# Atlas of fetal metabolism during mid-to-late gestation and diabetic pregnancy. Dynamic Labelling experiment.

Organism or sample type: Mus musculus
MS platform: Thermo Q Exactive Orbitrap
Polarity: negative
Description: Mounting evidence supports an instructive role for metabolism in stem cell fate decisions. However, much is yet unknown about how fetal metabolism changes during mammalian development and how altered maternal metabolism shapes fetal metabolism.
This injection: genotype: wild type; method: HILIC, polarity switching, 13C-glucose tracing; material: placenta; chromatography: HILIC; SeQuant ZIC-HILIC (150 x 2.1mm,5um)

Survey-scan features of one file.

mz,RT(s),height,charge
526.9233,640,3.3e4,-
278.9198,640,2.4e4,-
352.0192,640,2.3e4,-
198.9166,640,2.1e4,-
269.2116,640,1.1e4,-
130.0212,643,2.2e5,-
131.0245,643,9.1e4,-
86.0314,643,8.7e4,-
357.9967,643,7.7e4,-
625.1841,643,6.6e4,-
773.1951,643,5.5e4,-
293.0441,643,4.5e4,-
216.9274,643,2.9e4,-
527.9684,643,1.7e4,-
191.0112,646,1.4e5,-
290.9667,646,7.8e4,-
319.5652,646,6.0e4,-
662.1200,646,5.1e4,1
189.1234,646,4.5e4,-
621.0358,646,4.3e4,-
176.0178,646,4.1e4,-
191.0029,646,3.7e4,-
661.1250,646,2.9e4,-
89.0140,646,2.3e4,-
191.0351,646,2.3e4,-
189.0394,646,1.5e4,-
259.9129,646,1.3e4,-
211.0001,646,1.3e4,-
601.9345,646,1.1e4,-
213.0005,650,2.2e5,1
234.9824,650,1.9e5,1
371.9730,650,1.9e5,-
114.0173,650,1.7e5,-
147.0285,650,1.5e5,-
405.0272,650,1.4e5,-
503.9574,650,1.2e5,1
88.0106,650,9.8e4,-
130.9971,650,9.4e4,1
217.0151,650,9.3e4,-
450.9464,650,7.3e4,1
332.9593,650,6.4e4,-
310.9774,650,6.2e4,-
427.0089,650,5.3e4,-
407.0339,650,4.8e4,-
402.0095,650,4.7e4,-
169.0103,650,4.6e4,-
424.0884,650,4.5e4,-
228.9744,650,3.8e4,-
230.9854,650,3.8e4,-
250.9566,650,3.5e4,-
115.0208,650,3.4e4,-
296.0032,650,3.3e4,-
148.0318,650,3.2e4,-
394.9514,650,3.1e4,-
525.9392,650,2.9e4,-
274.9754,650,2.9e4,-
216.0184,650,2.9e4,-
354.9410,650,2.8e4,-
250.9857,650,2.5e4,-
454.9178,650,2.4e4,-
340.9466,650,2.0e4,-
148.9818,650,1.9e4,-
449.9501,650,1.8e4,-
232.9874,650,1.8e4,-
380.9044,650,1.7e4,-
183.1014,650,1.4e4,-
163.0603,650,1.3e4,-
312.9026,650,1.3e4,-
301.5304,653,1.6e5,2
629.0598,653,4.6e4,1
724.0266,653,3.9e4,-
708.0416,653,3.4e4,-
746.0081,653,3.2e4,-
837.1373,653,2.3e4,-
149.0353,653,2.2e4,-
815.1554,653,2.1e4,-
774.1991,653,2.1e4,-
103.0387,653,1.8e4,-
184.9534,653,1.3e4,-
111.0437,653,1.2e4,-
122.0233,653,1.2e4,-
175.0234,656,9.8e4,-
648.0314,656,8.8e4,1
366.0250,656,4.8e4,-
632.0698,656,4.5e4,-
642.0233,656,3.1e4,-
670.0131,656,2.7e4,-
166.9739,656,2.3e4,-
779.2160,656,2.0e4,-
300.9019,656,1.6e4,-
236.9017,656,1.5e4,-
338.0035,656,1.3e4,-
341.9976,659,2.1e5,-
131.0812,659,1.2e5,-
205.0341,659,7.6e4,-
264.9512,659,7.3e4,-
398.9541,659,6.2e4,-
366.9895,659,6.1e4,-
157.0129,659,5.5e4,-
363.9797,659,4.8e4,-
358.0532,659,3.7e4,-
344.0041,659,3.6e4,-
438.9466,659,3.3e4,-
220.8987,659,3.0e4,-
376.9433,659,2.8e4,-
480.9287,659,2.6e4,-
458.9470,659,2.1e4,-
286.9331,659,2.1e4,-
161.0920,659,1.8e4,-
241.0109,659,1.6e4,-
194.9456,659,1.5e4,-
400.8605,659,1.0e4,-
174.9456,663,2.2e5,-
234.9127,663,1.5e5,-
252.9234,663,9.6e4,-
260.8916,663,6.1e4,-
238.9094,663,5.7e4,-
312.8902,663,5.6e4,-
382.9516,663,2.1e4,-
330.9008,663,2.0e4,-
424.9504,663,1.9e4,-
168.9892,663,1.9e4,-
294.8794,663,1.8e4,-
236.9096,663,1.7e4,-
217.9879,663,1.5e4,-
263.0406,663,1.4e4,-
360.8678,666,2.9e4,-
136.9607,666,2.6e4,-
307.9942,666,2.3e4,-
187.1188,666,1.7e4,-
235.9123,666,1.6e4,-
214.9382,666,1.2e4,-
257.9239,669,4.9e4,-
116.9815,669,2.7e4,-
256.8948,669,2.1e4,-
167.9430,669,1.4e4,-
125.0958,669,9.9e3,-
200.8990,669,9.6e3,-
258.9202,672,1.8e5,-
117.0179,672,9.7e4,-
326.0596,672,8.4e4,-
154.9972,672,7.2e4,-
308.0565,672,6.7e4,-
368.9979,672,4.4e4,-
118.9501,672,3.9e4,-
348.0412,672,3.2e4,-
279.0719,672,3.0e4,-
333.0782,672,2.6e4,-
240.8886,672,1.5e4,-
404.1299,672,1.1e4,-
762.1672,676,7.2e4,-
462.0654,676,6.8e4,-
369.5887,676,5.0e4,-
230.5288,676,4.3e4,-
305.0440,676,4.1e4,-
196.9275,676,4.1e4,-
199.1053,676,2.2e4,-
390.9800,676,1.9e4,-
326.0424,676,1.8e4,-
470.0075,676,1.0e4,-
554.0849,679,3.8e4,-
158.9427,679,3.7e4,-
134.8932,679,2.8e4,-
149.9852,679,2.1e4,-
132.9221,679,2.0e4,-
239.8703,679,1.7e4,-
94.9823,679,1.5e4,-
321.8943,679,1.3e4,-
114.9568,679,9.8e3,-
103.0023,679,9.3e3,-
460.8271,679,8.5e3,-
153.0656,682,9.8e4,-
422.0863,682,6.5e4,-
224.9148,682,6.1e4,-
615.0900,682,2.8e4,-
198.9353,682,2.3e4,-
236.9206,682,2.2e4,-
275.9345,682,2.1e4,-
234.8712,682,2.1e4,-
260.9172,682,1.9e4,-
125.8989,682,1.3e4,-
347.9866,682,1.2e4,-
97.0281,682,9.9e3,-
386.0322,686,1.4e5,1
336.8974,686,1.2e5,1
565.9453,686,9.8e4,-
237.8701,686,2.4e4,-
362.0496,686,1.6e4,-
295.9655,686,1.5e4,-
218.9096,686,1.5e4,-
474.8409,686,1.1e4,-
322.8835,686,1.1e4,-
229.0708,686,9.4e3,-
307.0793,686,9.1e3,-
139.0057,689,1.6e5,-
587.9273,689,5.2e4,-
240.8699,689,3.3e4,-
396.8639,689,3.0e4,-
238.8690,689,2.8e4,-
559.9368,689,2.2e4,-
211.1052,689,2.0e4,-
311.1679,689,1.9e4,-
663.9224,689,1.6e4,-
196.8938,689,1.6e4,-
398.8718,689,1.5e4,-
609.9100,689,1.5e4,-
321.0104,689,1.4e4,-
414.8742,689,1.3e4,-
242.8720,689,1.3e4,-
291.0827,689,1.3e4,-
304.9001,689,1.1e4,-
270.8878,689,1.1e4,-
143.9143,689,1.0e4,-
220.8863,689,1.0e4,-
417.9745,689,8.9e3,-
208.9335,693,9.7e4,-
210.9305,693,4.0e4,-
583.1002,693,2.6e4,-
288.9082,693,2.1e4,-
264.9076,693,2.0e4,-
291.1992,693,1.9e4,-
277.9237,693,1.8e4,-
354.8774,693,1.8e4,-
100.0390,693,1.4e4,-
357.8829,693,1.2e4,-
209.9332,693,1.1e4,-
332.8956,693,1.1e4,-
103.9975,693,9.9e3,-
228.9308,696,1.5e5,-
204.0325,696,1.5e5,-
248.0225,696,9.9e4,1
146.0445,696,9.2e4,-
218.0296,696,4.9e4,-
174.0395,696,4.7e4,-
244.9048,696,4.6e4,-
126.0546,696,4.4e4,-
310.8768,696,2.2e4,-
258.9026,696,2.2e4,-
170.0445,696,2.1e4,-
313.0032,696,2.0e4,-
376.8600,696,1.9e4,-
237.9312,696,1.5e4,-
370.8682,696,1.4e4,-
460.8459,696,1.1e4,-
305.2147,696,9.3e3,-
601.0070,699,1.3e5,1
585.0453,699,8.3e4,-
622.9888,699,7.1e4,-
582.0350,699,5.8e4,-
286.9113,699,4.9e4,-
402.9936,699,4.1e4,-
156.9537,699,3.7e4,-
259.9200,699,3.3e4,-
380.8606,699,3.0e4,-
420.8535,699,2.4e4,-
377.9817,699,2.3e4,-
360.8864,699,2.0e4,-
334.8951,699,2.0e4,-
411.0884,699,1.8e4,-
94.9822,699,1.7e4,-
436.8264,699,1.6e4,-
484.8780,699,1.6e4,-
268.9237,699,1.4e4,-
246.9909,703,3.1e4,-
457.6018,703,2.8e4,-
86.0234,703,1.2e4,-
185.0443,703,9.4e3,-
367.1086,706,5.5e4,-
145.0128,706,1.7e4,-
345.1267,709,1.7e5,1
497.0638,709,1.6e5,1
244.1656,709,7.8e4,-
519.0456,709,4.3e4,-
443.1038,709,2.7e4,-
201.0870,709,2.7e4,-
541.0276,709,2.4e4,-
421.1216,709,2.2e4,-
529.1607,709,2.1e4,-
241.0853,709,1.7e4,-
296.0072,709,1.4e4,-
127.0387,709,1.2e4,-
205.0527,709,1.1e4,-
157.0969,709,9.7e3,-
356.1849,713,9.6e4,1
145.1028,713,8.0e4,-
433.1433,713,7.8e4,-
203.0557,713,5.2e4,-
507.1788,713,5.1e4,-
427.0069,713,4.9e4,-
223.0869,713,4.5e4,-
374.1330,713,4.4e4,-
238.1268,713,4.1e4,-
195.0498,713,3.8e4,-
236.1044,713,3.7e4,-
225.0822,713,3.5e4,-
435.1225,713,3.1e4,-
440.1046,713,3.1e4,-
397.0391,713,2.8e4,-
379.0416,713,2.5e4,-
345.0586,713,2.5e4,-
205.0761,713,2.5e4,-
301.0646,713,2.4e4,-
186.1123,713,2.4e4,-
369.1509,713,2.3e4,-
263.0673,713,2.2e4,-
281.0302,713,2.0e4,-
385.0155,713,1.9e4,-
189.0757,713,1.8e4,-
173.0442,713,1.8e4,-
363.0265,713,1.7e4,-
236.1237,713,1.5e4,-
145.0605,713,1.4e4,-
240.1425,713,1.3e4,-
177.9018,713,1.2e4,-
184.0602,713,1.2e4,-
226.1076,713,1.1e4,-
139.9741,713,1.1e4,-
83.0124,713,1.0e4,-
114.9567,713,9.2e3,-
291.0544,716,1.8e5,1
353.1771,716,1.6e5,-
251.0617,716,1.1e5,-
419.1487,716,1.1e5,-
146.0940,716,9.6e4,-
115.9193,716,9.3e4,-
287.0382,716,9.0e4,-
269.0724,716,7.9e4,-
143.0812,716,7.8e4,-
334.1408,716,7.5e4,-
181.0580,716,7.1e4,-
459.1412,716,7.0e4,-
300.0546,716,6.1e4,-
307.0282,716,5.0e4,-
455.1255,716,4.8e4,-
448.9889,716,4.5e4,-
327.0306,716,4.1e4,-
457.0187,716,4.1e4,-
294.1782,716,3.9e4,-
267.0359,716,3.6e4,-
372.9995,716,3.6e4,-
154.0608,716,3.6e4,-
199.0687,716,3.6e4,-
379.0290,716,3.5e4,-
141.0657,716,3.3e4,-
525.1126,716,2.9e4,-
329.1588,716,2.9e4,-
477.1066,716,2.7e4,-
408.9968,716,2.6e4,-
343.0331,716,2.6e4,-
327.0480,716,2.5e4,-
165.0631,716,2.5e4,-
389.0229,716,2.5e4,-
308.0984,716,2.5e4,-
475.1149,716,2.4e4,-
170.0809,716,2.3e4,-
466.9996,716,2.1e4,-
263.0796,716,2.0e4,-
163.0474,716,1.9e4,-
349.0298,716,1.9e4,-
201.0636,716,1.8e4,-
303.0122,716,1.8e4,-
504.9841,716,1.8e4,-
381.2019,716,1.7e4,-
230.0748,716,1.7e4,-
476.1431,716,1.6e4,-
187.0600,716,1.6e4,-
283.0416,716,1.6e4,-
152.0703,716,1.3e4,-
560.9485,716,1.3e4,-
138.9861,716,1.2e4,-
340.0466,716,1.2e4,-
262.1442,716,1.1e4,-
468.9890,716,1.0e4,-
357.0257,719,9.6e4,-
194.0898,719,2.7e4,-
488.9813,719,2.6e4,-
365.0150,719,1.9e4,-
156.0652,719,1.7e4,-
526.9663,719,1.5e4,-
412.9920,719,1.5e4,-
201.0757,719,1.4e4,-
480.0968,719,1.4e4,-
343.0040,719,1.3e4,-
235.1329,719,1.3e4,-
285.0490,719,1.2e4,-
269.1023,719,1.1e4,-
276.9310,723,6.9e4,-
229.0795,723,3.4e4,-
337.1847,723,3.3e4,-
397.0181,723,3.1e4,-
393.0024,723,1.5e4,-
386.1810,723,1.1e4,-
392.0304,723,1.1e4,-
125.0594,723,9.5e3,-
274.8797,726,2.4e4,-
210.0846,726,1.8e4,-
133.9903,726,1.2e4,-
127.9468,726,1.2e4,-
412.8614,726,9.8e3,-
166.0603,729,1.4e4,-
